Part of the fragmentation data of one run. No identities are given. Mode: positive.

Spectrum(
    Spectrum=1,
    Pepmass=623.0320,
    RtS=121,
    mass=[331.939, 351.946, 353.944, 393.960, 413.968, 415.965, 455.979, 457.979, 475.988, 477.984, 540.003, 541.009, 558.015, 623.033],
    rel_int=[80, 60, 53, 145, 132, 116, 135, 56, 150, 332, 876, 82, 300, 999]
)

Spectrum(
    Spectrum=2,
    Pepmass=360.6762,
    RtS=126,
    mass=[70.011, 84.001, 84.030, 86.046, 104.988, 110.028, 116.028, 129.062, 163.043, 166.025, 181.030, 199.044, 207.137, 209.062, 221.111, 223.127, 226.094, 235.096, 251.125, 253.110, 256.949, 289.140, 292.972, 337.127, 338.133, 351.234, 355.142, 360.677],
    rel_int=[155, 55, 94, 148, 103, 999, 259, 746, 202, 59, 83, 63, 60, 97, 85, 67, 92, 133, 127, 109, 53, 112, 125, 89, 65, 86, 61, 72]
)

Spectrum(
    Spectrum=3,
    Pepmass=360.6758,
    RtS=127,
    mass=[70.011, 83.993, 84.032, 86.047, 104.989, 110.027, 116.029, 129.063, 156.045, 163.043, 166.030, 176.089, 181.032, 199.044, 209.030, 223.127, 226.093, 244.107, 251.129, 279.128, 289.143, 292.968, 299.073, 303.145, 337.139, 351.240, 356.143, 360.676],
    rel_int=[154, 79, 214, 90, 69, 999, 468, 737, 89, 196, 144, 170, 62, 57, 49, 88, 155, 87, 121, 50, 81, 88, 55, 56, 82, 68, 50, 78]
)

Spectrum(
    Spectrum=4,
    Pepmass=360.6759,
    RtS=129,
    mass=[70.012, 83.997, 84.031, 86.048, 104.988, 110.027, 111.029, 116.029, 129.062, 156.045, 163.044, 166.028, 176.086, 181.032, 221.115, 226.094, 227.040, 234.101, 235.094, 244.107, 251.129, 253.108, 289.141, 292.966, 337.137, 351.240, 355.152, 360.673],
    rel_int=[230, 67, 150, 84, 108, 999, 67, 550, 651, 62, 77, 77, 199, 129, 68, 224, 51, 76, 146, 124, 108, 98, 132, 59, 108, 48, 139, 95]
)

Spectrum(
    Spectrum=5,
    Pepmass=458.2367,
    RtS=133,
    mass=[70.012, 84.032, 86.047, 87.054, 127.045, 129.064, 149.025, 171.044, 185.060, 186.093, 203.077, 204.079, 208.071, 215.115, 225.102, 239.128, 240.114, 242.128, 245.053, 258.127, 304.124, 344.142, 355.152, 356.144, 371.177, 373.162, 444.237, 454.223],
    rel_int=[279, 162, 477, 75, 93, 193, 63, 91, 59, 78, 999, 114, 64, 308, 85, 74, 171, 131, 95, 85, 60, 104, 87, 79, 58, 198, 132, 66]
)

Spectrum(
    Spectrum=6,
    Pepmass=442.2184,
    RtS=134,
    mass=[70.011, 86.011, 86.049, 116.028, 127.047, 129.063, 143.045, 155.047, 158.057, 167.049, 171.045, 175.088, 183.119, 195.048, 212.076, 229.129, 230.134, 240.146, 300.103, 303.159, 309.128, 310.137, 327.163, 399.189, 412.221, 416.216, 417.216, 425.202],
    rel_int=[176, 295, 277, 108, 569, 105, 392, 999, 117, 128, 448, 305, 192, 136, 174, 565, 125, 105, 181, 179, 101, 105, 171, 217, 96, 646, 197, 107]
)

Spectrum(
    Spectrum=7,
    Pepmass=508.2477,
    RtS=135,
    mass=[70.011, 86.011, 86.047, 110.028, 111.030, 127.047, 141.029, 156.043, 166.028, 169.029, 171.041, 181.077, 195.057, 209.077, 223.130, 227.089, 228.091, 245.117, 254.126, 340.185, 373.196, 391.199, 392.201, 419.197, 420.200, 437.210, 490.245, 508.247],
    rel_int=[29, 29, 120, 999, 83, 26, 41, 52, 57, 44, 31, 77, 38, 128, 57, 596, 96, 37, 45, 28, 31, 388, 70, 143, 52, 59, 49, 555]
)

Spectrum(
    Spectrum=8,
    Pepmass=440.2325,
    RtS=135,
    mass=[70.011, 83.994, 86.011, 86.048, 112.044, 127.047, 129.064, 143.044, 155.047, 156.049, 171.045, 175.087, 183.118, 212.076, 229.132, 240.145, 255.127, 268.144, 278.133, 284.105, 297.179, 310.129, 312.155, 325.172, 399.180, 416.219, 417.231, 425.203],
    rel_int=[115, 64, 146, 205, 78, 966, 199, 190, 999, 171, 339, 142, 197, 128, 208, 125, 87, 69, 118, 98, 65, 87, 82, 74, 104, 200, 80, 82]
)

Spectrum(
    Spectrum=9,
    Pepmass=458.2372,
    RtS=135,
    mass=[70.011, 83.994, 115.044, 127.046, 129.064, 155.053, 167.051, 169.101, 171.045, 195.051, 197.102, 203.073, 209.066, 215.114, 216.121, 228.069, 231.076, 240.114, 244.108, 247.087, 292.114, 316.946, 325.139, 371.170, 373.157, 417.206, 429.677, 444.241],
    rel_int=[125, 45, 55, 39, 109, 38, 50, 54, 39, 41, 33, 110, 46, 999, 127, 37, 33, 38, 46, 58, 45, 38, 47, 56, 56, 35, 44, 38]
)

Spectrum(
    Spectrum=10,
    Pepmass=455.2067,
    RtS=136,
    mass=[70.011, 83.996, 84.030, 86.011, 86.048, 102.011, 127.046, 129.025, 129.064, 141.027, 145.027, 155.049, 167.047, 169.103, 171.044, 195.047, 213.062, 215.113, 216.116, 240.111, 241.057, 245.097, 247.090, 252.951, 268.113, 316.944, 348.924, 416.224],
    rel_int=[209, 77, 62, 53, 73, 44, 136, 71, 64, 48, 42, 120, 88, 57, 81, 164, 117, 999, 198, 41, 54, 63, 35, 55, 34, 36, 34, 36]
)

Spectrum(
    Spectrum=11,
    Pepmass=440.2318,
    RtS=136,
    mass=[70.012, 86.010, 86.047, 127.047, 128.051, 129.062, 143.045, 155.046, 156.050, 171.044, 175.088, 183.119, 186.094, 211.120, 212.076, 240.145, 250.136, 255.122, 268.145, 297.178, 303.160, 312.152, 325.170, 329.179, 399.186, 412.219, 416.217, 425.203],
    rel_int=[198, 168, 132, 683, 80, 74, 131, 999, 86, 239, 82, 194, 48, 55, 57, 64, 99, 102, 99, 48, 53, 84, 102, 89, 60, 48, 187, 169]
)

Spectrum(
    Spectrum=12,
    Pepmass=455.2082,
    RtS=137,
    mass=[70.011, 83.995, 86.047, 102.010, 127.046, 129.062, 130.009, 136.038, 143.044, 155.046, 167.050, 169.101, 171.044, 195.048, 213.060, 215.113, 216.115, 234.934, 241.062, 245.089, 252.954, 292.111, 338.122],
    rel_int=[271, 89, 24, 30, 84, 42, 39, 23, 22, 73, 99, 97, 48, 54, 59, 999, 154, 21, 38, 61, 25, 35, 23]
)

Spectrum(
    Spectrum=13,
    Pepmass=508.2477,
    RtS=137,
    mass=[70.012, 72.030, 86.047, 102.010, 110.028, 111.030, 127.044, 129.064, 138.029, 156.041, 195.060, 209.074, 215.114, 223.130, 227.090, 228.095, 241.040, 244.105, 245.092, 285.001, 288.050, 312.995, 337.095, 391.197, 392.208, 419.192, 463.113, 508.248],
    rel_int=[56, 43, 101, 68, 999, 54, 47, 147, 44, 68, 132, 72, 115, 44, 519, 49, 100, 50, 59, 48, 49, 48, 47, 148, 67, 183, 81, 446]
)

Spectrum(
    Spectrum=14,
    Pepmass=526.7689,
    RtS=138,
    mass=[70.012, 127.045, 129.065, 155.046, 171.042, 187.077, 203.076, 204.075, 211.119, 217.092, 223.132, 231.071, 251.127, 271.152, 318.144, 337.089, 357.167, 361.186, 379.196, 380.147, 397.168, 411.720, 415.187, 416.214, 424.714, 425.211, 501.221, 526.766],
    rel_int=[126, 204, 121, 218, 130, 130, 999, 126, 76, 107, 353, 78, 107, 78, 86, 150, 116, 200, 114, 84, 78, 162, 160, 77, 137, 86, 82, 161]
)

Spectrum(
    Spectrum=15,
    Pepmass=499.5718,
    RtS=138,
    mass=[70.011, 86.047, 127.011, 127.046, 129.064, 143.044, 145.026, 155.047, 156.051, 158.057, 171.046, 173.024, 175.085, 187.081, 203.075, 209.089, 211.120, 213.062, 230.089, 231.093, 240.148, 250.136, 268.143, 345.166, 399.188, 416.218, 451.167, 497.271],
    rel_int=[81, 41, 81, 149, 45, 26, 30, 410, 46, 31, 60, 44, 46, 28, 38, 37, 26, 84, 999, 65, 57, 32, 57, 43, 36, 145, 26, 74]
)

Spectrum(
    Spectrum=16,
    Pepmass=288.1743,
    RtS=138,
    mass=[69.016, 72.028, 86.047, 87.051, 110.028, 118.044, 129.063, 143.083, 157.062, 171.081, 175.076],
    rel_int=[42, 34, 999, 60, 26, 261, 254, 32, 48, 71, 137]
)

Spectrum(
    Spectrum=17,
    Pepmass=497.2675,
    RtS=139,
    mass=[70.011, 86.011, 86.047, 102.007, 110.025, 127.047, 128.050, 129.062, 133.022, 143.045, 149.023, 155.047, 156.049, 171.046, 175.087, 213.061, 230.090, 231.091, 240.148, 250.136, 268.145, 345.163, 365.212, 370.938, 399.190, 416.225, 455.219],
    rel_int=[79, 47, 31, 22, 26, 358, 27, 55, 56, 75, 27, 509, 49, 112, 22, 117, 999, 100, 30, 28, 24, 31, 32, 24, 22, 40, 20]
)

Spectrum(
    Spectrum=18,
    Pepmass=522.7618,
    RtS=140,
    mass=[70.011, 83.994, 84.031, 86.047, 129.063, 131.080, 148.025, 157.062, 185.063, 187.082, 208.069, 225.097, 235.069, 240.111, 242.129, 314.122, 332.131, 333.134, 344.133, 356.172, 357.173, 369.162, 373.160, 444.236, 472.235, 473.240, 484.194, 501.231],
    rel_int=[296, 88, 109, 428, 365, 337, 435, 214, 310, 90, 94, 118, 376, 185, 370, 119, 999, 214, 128, 89, 111, 116, 215, 142, 288, 136, 145, 127]
)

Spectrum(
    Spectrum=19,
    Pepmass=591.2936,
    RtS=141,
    mass=[70.011, 110.027, 129.062, 148.025, 157.063, 178.102, 185.062, 223.131, 235.069, 240.110, 251.127, 314.124, 332.131, 333.132, 361.185, 367.193, 376.183, 379.197, 411.718, 424.710, 425.211, 425.717, 460.250, 468.225, 501.231, 507.302, 582.286, 591.294],
    rel_int=[105, 185, 62, 85, 92, 97, 203, 522, 219, 100, 173, 65, 999, 169, 171, 87, 103, 77, 171, 271, 124, 133, 62, 75, 75, 81, 75, 445]
)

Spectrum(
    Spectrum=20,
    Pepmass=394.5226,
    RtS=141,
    mass=[70.012, 83.995, 84.032, 86.047, 102.009, 110.028, 111.030, 129.063, 130.010, 148.026, 157.065, 171.079, 178.104, 187.078, 223.130, 224.137, 227.043, 235.069, 239.128, 240.112, 245.089, 251.128, 252.130, 361.187, 362.185, 376.180, 376.682, 379.201],
    rel_int=[291, 313, 411, 211, 380, 999, 104, 419, 376, 672, 134, 112, 375, 100, 922, 208, 122, 145, 136, 217, 148, 413, 130, 270, 121, 407, 133, 244]
)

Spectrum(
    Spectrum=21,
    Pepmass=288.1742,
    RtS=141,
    mass=[70.012, 72.028, 84.031, 86.047, 98.012, 98.929, 104.988, 110.028, 118.045, 120.039, 129.063, 130.063, 143.080, 157.058, 170.923, 175.076, 200.039, 211.118, 239.129],
    rel_int=[59, 220, 99, 999, 65, 100, 62, 108, 169, 113, 474, 70, 100, 64, 51, 56, 53, 100, 78]
)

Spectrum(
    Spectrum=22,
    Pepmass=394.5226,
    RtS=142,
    mass=[70.012, 72.028, 83.994, 84.031, 86.048, 102.009, 110.027, 129.062, 130.011, 148.025, 149.025, 157.063, 178.103, 187.079, 199.081, 217.091, 223.130, 227.044, 239.130, 240.113, 251.129, 274.957, 292.967, 318.658, 361.186, 376.181, 376.678, 379.200],
    rel_int=[393, 140, 372, 441, 181, 249, 983, 344, 412, 565, 212, 164, 365, 134, 198, 146, 999, 142, 193, 319, 412, 160, 178, 170, 412, 202, 152, 163]
)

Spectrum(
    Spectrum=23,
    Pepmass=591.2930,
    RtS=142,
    mass=[70.011, 84.030, 110.028, 129.062, 143.085, 148.026, 157.063, 185.064, 217.095, 223.131, 235.069, 244.108, 251.128, 314.121, 332.132, 333.134, 361.189, 376.187, 376.682, 411.719, 424.709, 425.713, 460.747, 484.197, 501.226, 582.290, 583.276, 591.293],
    rel_int=[154, 101, 225, 114, 110, 180, 264, 125, 129, 414, 362, 110, 366, 102, 999, 169, 144, 132, 105, 178, 204, 196, 107, 127, 121, 149, 149, 775]
)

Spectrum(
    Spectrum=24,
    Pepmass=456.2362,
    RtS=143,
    mass=[70.012, 84.033, 86.010, 86.047, 102.010, 110.026, 112.045, 127.046, 128.048, 129.064, 143.045, 143.081, 155.048, 156.043, 169.103, 171.045, 172.049, 175.087, 185.027, 187.041, 189.057, 195.048, 212.076, 213.055, 215.116, 268.112, 302.153, 399.214],
    rel_int=[243, 91, 180, 158, 137, 155, 75, 999, 100, 71, 207, 82, 333, 74, 119, 375, 144, 108, 66, 70, 201, 66, 68, 112, 154, 105, 202, 82]
)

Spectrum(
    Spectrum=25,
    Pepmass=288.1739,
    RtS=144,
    mass=[72.028, 84.031, 86.047, 98.930, 110.028, 112.044, 118.047, 120.041, 129.063, 130.065, 147.001, 152.909, 175.077, 204.915],
    rel_int=[73, 50, 999, 49, 57, 79, 273, 137, 153, 56, 47, 72, 261, 72]
)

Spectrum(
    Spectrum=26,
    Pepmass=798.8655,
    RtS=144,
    mass=[86.049, 143.081, 171.044, 242.125, 244.112, 272.104, 273.103, 357.167, 442.218, 511.253, 542.746, 543.249, 551.754, 552.254, 552.758, 553.255, 632.786, 633.280, 633.786, 646.203, 713.810, 714.310, 714.823, 717.839, 769.347, 796.324, 796.396, 798.871],
    rel_int=[78, 296, 108, 93, 86, 364, 72, 90, 138, 97, 170, 123, 999, 459, 135, 84, 155, 232, 125, 65, 146, 197, 88, 127, 73, 75, 92, 131]
)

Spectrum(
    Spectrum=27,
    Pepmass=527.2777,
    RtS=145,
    mass=[70.012, 84.033, 86.011, 120.038, 127.047, 128.049, 129.062, 136.037, 143.042, 143.080, 155.047, 156.049, 159.046, 171.045, 171.083, 187.078, 188.080, 203.075, 217.092, 240.113, 244.107, 245.105, 251.130, 309.142, 351.159, 357.164, 358.183, 370.199],
    rel_int=[74, 99, 187, 74, 249, 74, 287, 133, 64, 87, 351, 70, 64, 244, 103, 999, 86, 180, 90, 150, 269, 123, 85, 64, 80, 825, 64, 77]
)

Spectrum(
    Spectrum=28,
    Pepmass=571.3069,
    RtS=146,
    mass=[70.011, 72.028, 133.022, 197.101, 213.061, 215.113, 216.115, 225.100, 230.090, 231.093, 243.111, 244.113, 329.169, 342.188],
    rel_int=[58, 22, 52, 60, 113, 388, 41, 31, 999, 121, 221, 34, 38, 21]
)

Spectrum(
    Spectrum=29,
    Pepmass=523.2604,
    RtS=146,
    mass=[70.011, 71.016, 86.011, 86.047, 127.046, 129.064, 132.038, 141.065, 143.049, 155.046, 187.078, 203.075, 211.120, 215.114, 217.094, 218.097, 226.058, 243.088, 244.108, 245.117, 252.111, 309.141, 314.155, 327.151, 357.164, 358.125, 369.205, 466.256],
    rel_int=[42, 39, 38, 54, 176, 52, 110, 34, 38, 238, 68, 82, 39, 103, 999, 119, 61, 101, 111, 45, 46, 36, 156, 34, 84, 66, 89, 45]
)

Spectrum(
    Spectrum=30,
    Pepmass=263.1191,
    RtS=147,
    mass=[70.011, 84.031, 98.929, 100.963, 102.923, 103.009, 110.030, 116.029, 116.943, 120.039, 120.939, 121.042, 129.064, 134.959, 140.977, 156.996, 158.978, 160.079, 162.989, 167.951, 176.992, 181.000, 182.976, 185.965, 195.006, 197.951, 200.953, 200.989],
    rel_int=[80, 42, 133, 41, 36, 89, 56, 184, 91, 999, 45, 47, 31, 81, 31, 81, 48, 45, 60, 46, 103, 95, 93, 123, 79, 33, 41, 155]
)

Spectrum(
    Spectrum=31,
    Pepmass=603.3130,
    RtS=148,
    mass=[70.012, 136.038, 147.041, 169.101, 170.105, 197.100, 198.103, 227.078, 233.105, 244.107, 245.110, 261.102, 342.169, 360.179, 407.184, 408.189, 457.237, 504.240, 603.313],
    rel_int=[46, 75, 133, 116, 21, 172, 33, 45, 55, 999, 116, 59, 23, 39, 92, 26, 25, 57, 177]
)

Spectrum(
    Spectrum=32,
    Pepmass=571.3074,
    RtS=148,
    mass=[70.012, 86.011, 86.047, 102.010, 120.039, 127.047, 129.064, 133.023, 155.048, 171.046, 197.101, 212.078, 213.062, 215.114, 216.119, 217.108, 225.097, 230.089, 231.091, 243.112, 244.114, 268.114, 329.168, 331.144, 342.187, 428.203],
    rel_int=[75, 30, 34, 25, 25, 26, 24, 32, 35, 32, 65, 23, 109, 432, 43, 27, 28, 999, 118, 279, 37, 25, 77, 22, 30, 44]
)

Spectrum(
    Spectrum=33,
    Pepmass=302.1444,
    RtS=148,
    mass=[70.011, 72.027, 83.995, 84.031, 86.046, 98.014, 98.928, 101.905, 110.027, 126.015, 130.011, 136.039, 137.034, 146.022, 147.041, 158.058, 169.101, 172.080, 192.965, 197.100, 198.102, 214.094, 227.078, 228.084, 233.105, 234.111, 244.106, 261.100],
    rel_int=[693, 271, 305, 149, 75, 111, 80, 78, 105, 105, 553, 999, 115, 104, 290, 91, 807, 101, 118, 941, 81, 62, 487, 109, 599, 188, 746, 300]
)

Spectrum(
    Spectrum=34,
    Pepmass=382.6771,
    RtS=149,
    mass=[70.012, 84.030, 86.047, 102.010, 110.027, 127.047, 129.063, 130.048, 136.037, 147.079, 155.047, 167.051, 168.052, 178.017, 185.064, 195.047, 196.033, 213.059, 215.117, 217.109, 226.130, 229.132, 244.143, 245.111, 245.148, 259.053, 272.146, 328.151],
    rel_int=[199, 123, 86, 126, 176, 79, 165, 95, 102, 120, 87, 470, 82, 103, 198, 211, 277, 133, 90, 423, 215, 78, 999, 119, 109, 119, 106, 106]
)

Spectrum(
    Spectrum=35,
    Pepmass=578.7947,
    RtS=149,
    mass=[70.011, 129.063, 169.101, 171.045, 195.086, 211.113, 212.077, 217.093, 218.094, 229.131, 245.105, 260.102, 261.107, 286.123, 331.152, 332.153, 378.188, 428.210, 429.211, 448.245, 456.744, 462.724, 466.260, 469.203, 572.236, 576.291, 577.277, 578.797],
    rel_int=[138, 148, 95, 245, 86, 88, 115, 999, 134, 96, 189, 300, 112, 92, 174, 204, 92, 161, 150, 89, 135, 97, 131, 86, 102, 160, 155, 270]
)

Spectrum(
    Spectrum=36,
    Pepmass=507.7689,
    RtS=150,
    mass=[70.012, 86.046, 104.006, 110.028, 155.055, 217.093, 218.094, 235.094, 237.094, 246.100, 266.103, 296.143, 314.156, 315.159, 328.174, 328.670, 345.153, 346.139, 351.177, 363.165, 446.208, 448.260, 473.219, 474.204, 475.206, 476.256, 491.230, 492.232],
    rel_int=[172, 59, 61, 123, 96, 739, 105, 80, 75, 102, 280, 80, 999, 158, 74, 74, 162, 96, 63, 221, 69, 66, 144, 332, 63, 138, 169, 61]
)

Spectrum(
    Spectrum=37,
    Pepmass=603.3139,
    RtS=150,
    mass=[70.011, 136.037, 147.041, 169.102, 197.101, 198.102, 227.078, 233.104, 234.108, 244.107, 245.111, 261.102, 342.164, 360.180, 407.184, 408.186, 457.236, 504.242, 505.243, 603.313],
    rel_int=[44, 91, 124, 113, 206, 35, 66, 65, 23, 999, 158, 48, 30, 45, 116, 21, 23, 37, 25, 205]
)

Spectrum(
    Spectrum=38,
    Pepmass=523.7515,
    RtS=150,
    mass=[70.011, 86.046, 110.027, 129.027, 129.063, 133.021, 155.049, 171.044, 183.120, 198.058, 203.074, 211.117, 217.093, 218.096, 227.090, 231.075, 244.067, 244.108, 244.147, 245.090, 309.137, 314.157, 337.092, 342.080, 359.104, 472.267, 474.214, 487.212],
    rel_int=[142, 81, 133, 30, 187, 114, 44, 47, 39, 45, 31, 36, 999, 115, 75, 52, 48, 99, 44, 42, 36, 170, 52, 34, 77, 31, 33, 47]
)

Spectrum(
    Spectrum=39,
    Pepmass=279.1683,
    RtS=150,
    mass=[70.012, 83.994, 84.031, 86.047, 98.929, 110.029, 116.029, 116.945, 129.064, 130.066, 134.959, 152.973, 158.964, 167.089, 168.077, 176.961, 181.101, 194.973, 196.033, 210.135, 212.111, 212.984, 227.111, 228.151, 230.126, 231.132, 233.105, 256.146],
    rel_int=[106, 79, 198, 123, 903, 70, 284, 574, 999, 126, 263, 126, 134, 82, 72, 257, 92, 425, 87, 82, 97, 165, 68, 73, 234, 68, 71, 175]
)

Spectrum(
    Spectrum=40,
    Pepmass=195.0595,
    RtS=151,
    mass=[68.991, 70.903, 72.884, 83.011, 88.902, 90.899, 98.929, 100.899, 108.913, 108.998, 110.028, 111.013, 111.941, 116.946, 123.002, 130.927, 132.920, 138.028, 139.029, 142.919, 149.936, 150.934, 155.941, 168.947, 170.969, 173.951, 195.060],
    rel_int=[25, 31, 139, 57, 31, 113, 53, 31, 40, 53, 149, 38, 52, 36, 107, 66, 433, 999, 90, 110, 35, 513, 44, 100, 26, 60, 264]
)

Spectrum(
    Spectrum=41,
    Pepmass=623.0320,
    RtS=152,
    mass=[289.925, 290.910, 291.923, 331.939, 351.948, 353.943, 393.960, 413.970, 415.963, 455.980, 457.977, 475.988, 477.983, 478.988, 540.002, 541.004, 558.014, 623.033],
    rel_int=[41, 37, 35, 68, 70, 52, 162, 117, 104, 187, 52, 170, 349, 39, 798, 100, 332, 999]
)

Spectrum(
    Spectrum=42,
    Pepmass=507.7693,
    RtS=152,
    mass=[70.010, 86.048, 102.008, 110.028, 127.045, 155.048, 195.087, 201.098, 217.093, 218.096, 237.092, 244.108, 266.104, 296.146, 314.157, 315.159, 328.169, 328.671, 345.153, 346.139, 363.165, 446.208, 448.261, 473.214, 474.205, 475.207, 476.256, 491.234],
    rel_int=[168, 106, 73, 100, 89, 70, 77, 65, 929, 113, 91, 69, 209, 71, 999, 128, 85, 96, 247, 109, 288, 117, 71, 116, 347, 106, 81, 174]
)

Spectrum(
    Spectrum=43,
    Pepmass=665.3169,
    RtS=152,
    mass=[86.047, 101.026, 127.047, 136.038, 171.043, 183.114, 185.061, 187.043, 187.076, 201.095, 203.075, 204.079, 207.089, 217.096, 226.091, 229.094, 230.097, 235.091, 244.109, 272.141, 300.138, 301.140, 314.153, 366.156, 417.204, 435.214, 436.213, 463.214],
    rel_int=[78, 57, 83, 241, 73, 54, 51, 59, 66, 106, 999, 122, 160, 75, 66, 669, 91, 82, 61, 55, 685, 114, 56, 81, 62, 141, 55, 104]
)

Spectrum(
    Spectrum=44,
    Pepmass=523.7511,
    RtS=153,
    mass=[70.011, 72.028, 86.047, 102.009, 110.029, 115.042, 129.064, 136.039, 143.047, 147.040, 171.041, 173.062, 199.079, 201.096, 217.090, 226.096, 227.088, 229.095, 242.163, 244.107, 245.094, 261.102, 314.156, 315.159, 337.090, 352.145, 425.199, 443.206],
    rel_int=[95, 58, 68, 35, 71, 37, 149, 46, 31, 257, 66, 41, 44, 123, 67, 32, 86, 92, 31, 999, 210, 71, 146, 46, 96, 37, 40, 65]
)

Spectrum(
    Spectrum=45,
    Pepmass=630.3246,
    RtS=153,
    mass=[70.011, 120.039, 129.063, 147.040, 217.105, 222.099, 227.079, 240.112, 244.107, 245.109, 337.174, 359.197, 369.181, 387.193, 391.187, 392.191, 456.254, 484.249, 630.326],
    rel_int=[22, 28, 64, 164, 23, 28, 51, 80, 999, 128, 24, 27, 62, 78, 75, 28, 24, 37, 253]
)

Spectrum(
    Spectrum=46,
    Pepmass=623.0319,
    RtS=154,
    mass=[289.924, 331.939, 351.948, 393.960, 413.969, 415.964, 455.980, 457.975, 475.987, 477.985, 540.003, 541.005, 558.013, 623.032],
    rel_int=[36, 77, 57, 143, 109, 93, 113, 47, 164, 299, 803, 78, 245, 999]
)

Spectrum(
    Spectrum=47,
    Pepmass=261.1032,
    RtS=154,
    mass=[67.996, 86.012, 98.930, 101.903, 103.009, 107.003, 110.026, 114.013, 116.945, 120.039, 121.044, 131.013, 134.958, 142.036, 152.972, 158.002, 158.965, 169.030, 170.037, 170.062, 171.038, 176.975, 182.979, 185.963, 194.990, 200.991, 233.108, 261.105],
    rel_int=[34, 140, 795, 43, 81, 35, 73, 303, 527, 999, 73, 80, 278, 33, 139, 38, 35, 67, 552, 100, 31, 64, 64, 82, 40, 109, 46, 180]
)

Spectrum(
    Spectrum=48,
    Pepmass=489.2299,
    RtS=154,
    mass=[70.011, 110.028, 120.040, 129.064, 130.013, 147.041, 148.025, 155.047, 199.080, 203.073, 217.108, 218.113, 227.078, 244.106, 245.092, 246.095, 247.097, 341.171, 392.173],
    rel_int=[158, 20, 63, 34, 25, 25, 46, 31, 25, 22, 348, 53, 28, 47, 999, 141, 26, 49, 50]
)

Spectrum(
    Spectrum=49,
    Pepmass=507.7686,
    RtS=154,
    mass=[70.011, 84.032, 86.049, 110.028, 127.049, 129.064, 136.040, 155.058, 171.043, 211.116, 217.093, 237.095, 266.105, 296.142, 314.157, 315.160, 328.179, 328.669, 337.091, 345.153, 346.144, 363.168, 399.709, 473.219, 474.202, 476.253, 491.230, 492.229],
    rel_int=[185, 88, 151, 136, 68, 104, 70, 200, 86, 72, 830, 110, 267, 110, 999, 105, 102, 82, 115, 88, 84, 168, 89, 143, 225, 132, 161, 99]
)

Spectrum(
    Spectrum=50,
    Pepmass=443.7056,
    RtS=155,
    mass=[70.010, 83.994, 86.047, 101.026, 102.010, 110.027, 116.029, 129.063, 140.034, 155.050, 156.044, 171.042, 181.028, 185.064, 197.102, 203.076, 215.114, 217.057, 227.077, 231.073, 235.097, 244.107, 245.054, 253.106, 296.107, 324.141, 346.111, 374.112],
    rel_int=[218, 368, 479, 226, 632, 537, 453, 387, 465, 231, 251, 196, 295, 242, 193, 999, 315, 859, 218, 214, 344, 201, 930, 324, 273, 322, 356, 248]
)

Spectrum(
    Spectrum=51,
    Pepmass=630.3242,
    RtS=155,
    mass=[70.011, 120.038, 129.063, 147.040, 183.117, 197.100, 217.095, 222.099, 227.079, 240.112, 244.107, 245.110, 246.110, 312.176, 318.148, 337.174, 359.194, 369.180, 387.192, 388.198, 391.187, 392.193, 411.252, 484.249, 627.369, 630.325],
    rel_int=[44, 23, 85, 177, 27, 33, 67, 25, 53, 81, 999, 143, 27, 32, 25, 24, 27, 71, 91, 21, 93, 26, 33, 32, 31, 231]
)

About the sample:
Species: Bifidobacterium longum subsp. infantis
Mass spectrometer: impact HD
Setting: anaerobic
Strain: ATCC 15697
Extract: 50% methanol-water
Medium: diluted BHI
Time: 48 h
Treatment: no supplement (control)
Data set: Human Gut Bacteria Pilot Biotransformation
